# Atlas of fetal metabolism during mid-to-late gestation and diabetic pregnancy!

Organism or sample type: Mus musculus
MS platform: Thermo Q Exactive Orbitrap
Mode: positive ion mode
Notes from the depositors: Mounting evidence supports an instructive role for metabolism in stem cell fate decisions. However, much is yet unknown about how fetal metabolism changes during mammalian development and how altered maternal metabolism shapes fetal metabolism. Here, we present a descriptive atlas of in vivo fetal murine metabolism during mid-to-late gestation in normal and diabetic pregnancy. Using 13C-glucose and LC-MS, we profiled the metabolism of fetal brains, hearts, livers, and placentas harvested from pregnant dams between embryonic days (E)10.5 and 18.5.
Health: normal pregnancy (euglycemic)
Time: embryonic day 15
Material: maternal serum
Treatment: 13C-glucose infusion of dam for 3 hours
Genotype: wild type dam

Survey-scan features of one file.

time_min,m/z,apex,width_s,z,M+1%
21.02,453.8790,3.7e3,28,-,-
21.02,240.1699,3.7e3,63,-,-
21.08,212.0616,4.3e4,21,-,-
21.08,212.1027,2.4e4,311,-,-
21.08,380.8966,4.6e3,92,-,-
21.14,313.9536,9.8e3,256,-,-
21.14,316.9899,7.4e3,285,-,-
21.14,241.0847,3.7e3,17,-,-
21.19,538.8372,1.4e4,259,-,-
21.19,138.0701,7.1e3,289,-,-
21.25,212.1267,4.3e4,35,-,-
21.25,294.0548,4.8e3,28,-,-
21.31,212.1772,4.4e4,52,-,-
21.31,212.0536,1.1e4,38,-,-
21.31,239.1481,5.4e3,111,-,-
21.31,95.0606,4.1e3,21,-,-
21.37,212.1358,1.1e4,212,-,-
21.37,139.0750,4.2e3,100,-,-
21.37,158.0000,4.0e3,35,-,-
21.42,232.1642,6.7e3,87,-,-
21.42,330.2006,4.2e3,133,-,-
21.42,374.9426,3.8e3,21,-,-
21.48,188.1752,7.5e4,98,1,10
21.48,300.9218,2.1e4,284,-,-
21.48,359.9167,4.9e3,123,-,-
21.48,199.0134,4.7e3,136,-,-
21.48,193.1428,4.5e3,84,-,-
21.48,91.0540,4.0e3,34,-,-
21.54,256.9825,1.3e4,290,-,-
21.54,229.1535,5.9e3,313,-,-
21.54,239.0132,5.8e3,278,-,-
21.54,355.9080,5.3e3,213,-,-
21.54,460.8603,4.6e3,119,-,-
21.54,187.1072,3.8e3,38,-,-
21.60,212.0903,7.1e4,31,-,-
21.60,212.1111,9.1e3,321,-,-
21.60,113.0597,7.2e3,327,-,-
21.60,252.9770,4.8e3,80,-,-
21.66,274.9429,3.4e4,281,-,-
21.66,163.0289,2.3e4,317,-,-
21.66,120.0235,2.0e4,330,-,-
21.66,222.9454,1.2e4,288,-,-
21.66,355.9448,6.6e3,249,-,-
21.66,101.0598,4.2e3,45,-,-
21.66,191.1272,4.0e3,59,-,-
21.66,221.0732,3.9e3,38,-,-
21.72,273.9590,1.1e5,280,-,-
21.72,351.9359,7.2e4,276,-,-
21.72,198.0004,5.3e4,288,-,-
21.72,378.8990,3.8e4,272,-,-
21.72,233.9668,3.4e4,270,-,-
21.72,373.9436,2.5e4,261,-,-
21.72,145.0184,2.2e4,357,-,-
21.72,180.0022,1.2e4,260,-,-
21.72,274.9584,1.2e4,270,-,-
21.72,174.0128,1.1e4,238,-,-
21.72,352.9700,1.1e4,255,-,-
21.72,348.9768,7.9e3,216,-,-
21.72,173.0804,7.7e3,324,-,-
21.72,242.1570,6.2e3,317,-,-
21.72,171.0879,5.7e3,48,-,-
21.72,118.1202,5.3e3,80,-,-
21.72,299.9556,5.0e3,110,-,-
21.72,118.0499,5.0e3,317,-,-
21.72,275.9923,5.0e3,192,-,-
21.72,147.1011,4.8e3,171,-,-
21.72,108.0808,4.7e3,62,-,-
21.72,129.1271,4.7e3,117,-,-
21.72,110.0601,4.3e3,21,-,-
21.72,468.8526,4.3e3,28,-,-
21.72,180.1012,4.3e3,24,-,-
21.77,119.0395,1.4e5,324,-,-
21.77,216.0471,1.9e4,270,-,-
21.77,294.0239,1.4e4,259,-,-
21.77,210.0606,6.5e3,270,-,-
21.77,244.1167,6.5e3,303,-,-
21.77,271.0893,5.8e3,206,-,-
21.77,116.1070,4.4e3,279,-,-
21.77,189.1225,4.3e3,93,-,-
21.77,276.9899,4.3e3,65,-,-
21.77,522.8213,4.1e3,72,-,-
21.83,346.9805,6.3e4,247,-,-
21.83,274.9930,5.1e4,255,-,-
21.83,173.0164,4.9e4,248,-,-
21.83,212.1759,4.8e4,95,-,-
21.83,222.9132,7.2e3,191,-,-
21.83,191.1099,6.5e3,313,-,-
21.83,511.9000,6.0e3,221,-,-
21.83,198.9426,5.6e3,248,-,-
21.83,216.1226,4.9e3,83,-,-
21.89,197.0163,1.3e5,284,-,-
21.89,250.9932,7.7e4,255,-,-
21.89,195.9766,2.7e4,188,-,-
21.89,277.9564,2.4e4,259,-,-
21.89,102.0551,2.4e4,381,-,-
21.89,275.9422,1.3e4,278,-,-
21.89,257.9664,1.1e4,266,-,-
21.89,155.9897,1.0e4,277,-,-
21.89,118.0055,8.2e3,288,-,-
21.89,277.9682,8.0e3,242,-,-
